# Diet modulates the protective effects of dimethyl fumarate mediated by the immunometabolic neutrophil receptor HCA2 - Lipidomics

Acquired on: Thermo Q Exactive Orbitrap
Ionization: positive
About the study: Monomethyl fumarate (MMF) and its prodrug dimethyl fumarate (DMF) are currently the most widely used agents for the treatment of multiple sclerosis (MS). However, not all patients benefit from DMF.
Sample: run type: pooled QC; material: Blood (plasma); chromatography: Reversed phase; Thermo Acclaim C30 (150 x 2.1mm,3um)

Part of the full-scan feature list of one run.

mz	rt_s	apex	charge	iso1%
1464.8564	702	2.6e5	1	73
1574.1085	702	2.5e5	-	-
992.4835	702	1.5e5	-	-
603.5350	704	2.9e6	1	44
766.5375	704	1.3e6	1	44
788.5187	704	6.2e5	1	52
752.5607	704	5.6e5	1	38
689.5136	704	4.2e5	1	57
856.5053	704	3.3e5	1	74
684.5588	704	3.2e5	-	-
886.5922	704	2.1e5	1	79
924.4949	704	2.0e5	-	-
383.3305	704	2.0e5	-	-
767.6060	704	1.8e5	-	-
862.6316	706	5.1e6	1	59
844.6184	706	1.2e6	1	45
884.6150	706	8.2e5	1	56
1062.5625	706	7.1e5	1	61
846.6364	706	5.4e5	1	73
834.0938	706	4.5e5	-	-
1442.8739	706	4.0e5	1	85
1226.3872	706	2.4e5	2	151
1459.9007	706	2.1e5	-	-
744.5905	708	3.4e6	1	49
770.6066	708	2.0e6	1	47
1644.1916	708	1.9e6	1	115
1694.2081	708	1.7e6	1	131
943.5753	708	1.5e6	1	48
874.5719	708	1.5e6	1	51
994.5738	708	1.3e6	1	54
916.5565	708	6.7e5	1	72
940.6023	708	5.7e5	1	54
895.6659	708	5.7e5	1	59
1580.1599	708	5.5e5	1	76
1239.3944	708	5.3e5	2	161
780.5521	708	5.1e5	1	70
859.1002	708	5.0e5	-	-
766.5728	708	5.0e5	1	41
1130.5508	708	4.1e5	1	49
792.5876	708	3.9e5	-	-
1669.1871	708	3.5e5	-	-
822.0938	708	3.4e5	1	78
1557.1696	708	3.3e5	-	-
1251.3966	708	3.3e5	2	156
1712.1726	708	3.3e5	1	128
781.6447	708	3.2e5	1	66
1630.2071	708	3.1e5	-	-
1011.5643	708	2.9e5	-	-
1285.8905	708	2.8e5	2	169
1698.2208	708	2.7e5	-	-
1261.3860	708	2.6e5	-	-
1008.5894	708	2.6e5	-	-
1658.7032	708	2.4e5	2	159
984.5434	708	2.0e5	-	-
1668.1888	708	2.0e5	-	-
932.5589	708	1.9e5	-	-
1261.8869	708	1.8e5	-	-
1670.2069	710	4.4e6	1	101
1646.2052	710	4.0e6	1	90
796.5835	710	3.4e6	1	59
1624.2233	710	3.0e6	1	89
1620.1913	710	1.7e6	1	106
1598.2097	710	1.3e6	1	88
864.5711	710	7.8e5	1	63
847.0983	710	7.8e5	1	62
1738.1974	710	7.0e5	1	106
1264.4035	710	6.9e5	2	175
1274.3953	710	4.0e5	2	85
744.2070	710	4.0e5	-	-
1654.2113	710	3.7e5	-	-
1586.2105	710	3.7e5	1	112
1298.3989	710	3.5e5	-	-
813.7223	710	3.3e5	-	-
984.5896	710	3.2e5	1	39
1634.2075	710	3.1e5	-	-
1688.1760	710	3.0e5	1	131
824.1105	710	2.7e5	-	-
1342.3844	710	2.6e5	-	-
1273.3891	710	2.6e5	-	-
1294.8846	710	2.5e5	2	92
1179.6017	710	2.5e5	-	-
1198.5380	710	2.2e5	-	-
857.5850	710	1.6e5	-	-
1052.5293	710	1.6e5	-	-
1646.7009	710	1.5e5	-	-
805.5579	710	1.5e5	-	-
302.0193	710	1.4e5	-	-
776.5598	713	3.5e6	1	45
970.5740	713	1.5e6	1	58
850.5721	713	1.4e6	1	62
842.6023	713	1.1e6	1	39
1038.5615	713	9.3e5	1	67
871.6645	713	7.8e5	1	48
835.1006	713	7.7e5	1	59
916.6016	713	6.6e5	1	61
798.5415	713	5.3e5	-	-
1608.1952	713	5.0e5	1	81
775.5290	713	3.9e5	1	43
1589.1685	713	3.7e5	-	-
635.5407	713	2.9e5	-	-
1233.9013	713	2.5e5	-	-
1201.5833	713	2.4e5	1	67
1123.5382	713	2.1e5	1	91
896.5692	713	2.0e5	-	-
1308.3846	713	1.7e5	2	124
919.5765	717	1.9e6	1	54
797.6556	717	1.0e6	1	55
892.5575	717	8.2e5	-	-
1106.5498	717	6.3e5	1	52
819.6392	717	3.2e5	-	-
960.5428	717	3.1e5	-	-
803.5920	717	2.5e5	-	-
1055.5538	717	2.4e5	1	82
1028.5307	717	2.0e5	-	-
655.5661	717	1.7e5	-	-
1032.5446	717	1.7e5	-	-
856.5436	719	3.6e5	-	-
1174.5380	719	3.2e5	1	45
1052.5792	719	2.3e5	-	-
1242.5226	719	2.1e5	-	-
1668.1521	719	1.9e5	-	-
1581.1988	719	1.4e5	1	83
924.5317	719	1.3e5	-	-
794.6073	720	5.2e6	1	52
613.5561	720	1.4e6	1	47
816.5883	720	8.7e5	1	50
1120.5659	720	1.9e5	-	-
884.5749	720	1.7e5	-	-
1096.5223	720	1.5e5	1	96
742.5738	722	2.3e6	1	43
791.6150	722	6.5e5	-	-
829.6061	722	4.2e5	-	-
987.5642	722	2.9e5	1	62
848.6519	722	2.8e5	1	65
866.6550	722	1.5e5	-	-
764.6178	722	1.5e5	-	-
1191.5287	722	1.3e5	1	75
845.6013	722	1.3e5	-	-
629.5511	724	4.1e5	1	56
746.6778	724	1.9e5	-	-
1580.1965	724	1.8e5	-	-
853.5676	724	1.7e5	-	-
1558.2131	724	1.5e5	-	-
1468.8916	726	2.6e5	1	75
639.5729	726	1.9e5	-	-
828.6314	726	1.7e5	-	-
768.5896	728	4.3e6	1	46
846.5990	728	2.4e6	1	55
837.5852	728	2.6e5	-	-
982.5756	728	1.8e5	1	46
1485.9190	728	1.4e5	1	64
1490.8728	728	1.4e5	1	90
931.5806	728	1.3e5	-	-
914.5871	729	6.4e5	1	49
771.6402	729	2.6e5	-	-
754.5759	729	1.4e5	-	-
563.4657	731	5.2e5	1	41
794.5718	735	5.2e5	1	53
546.4896	735	1.6e5	1	34
861.6858	735	1.5e5	1	54
653.5512	735	1.2e5	1	48
631.5676	736	6.6e5	1	47
691.5296	736	3.4e5	1	51
770.5710	736	2.7e5	1	45
913.5792	736	2.6e5	-	-
908.6244	736	2.3e5	1	52
935.5659	736	1.9e5	1	53
702.5457	738	2.3e5	1	49
389.9732	738	1.5e5	-	-
890.5288	738	1.3e5	-	-
778.5773	739	1.9e6	1	45
589.4816	739	9.8e5	1	38
637.5570	739	4.5e5	1	55
800.5595	739	4.3e5	1	46
822.5415	739	3.0e5	1	42
853.6085	739	1.9e5	1	43
549.4889	739	1.6e5	1	31
660.5582	741	8.7e5	1	46
639.4976	741	5.1e5	1	43
681.4868	741	3.5e5	1	47
679.4324	741	2.9e5	1	44
643.5317	741	2.9e5	1	42
810.5656	741	2.1e5	-	-
445.3684	741	2.0e5	-	-
958.6918	741	1.7e5	1	60
511.2445	741	1.6e5	-	-
625.5212	741	1.5e5	1	46
858.5629	741	1.3e5	1	55
665.5133	743	3.0e6	1	46
589.5566	743	5.3e5	1	42
634.5419	743	1.6e5	1	47
685.4357	743	1.6e5	-	-
832.5455	743	1.5e5	1	42
805.6091	743	1.3e5	1	52
880.5494	743	1.2e5	1	57
696.5576	745	5.5e5	1	40
822.6377	747	1.8e6	1	58
701.5124	747	4.9e5	1	39
844.6203	747	3.4e5	1	67
886.5923	747	3.3e5	1	60
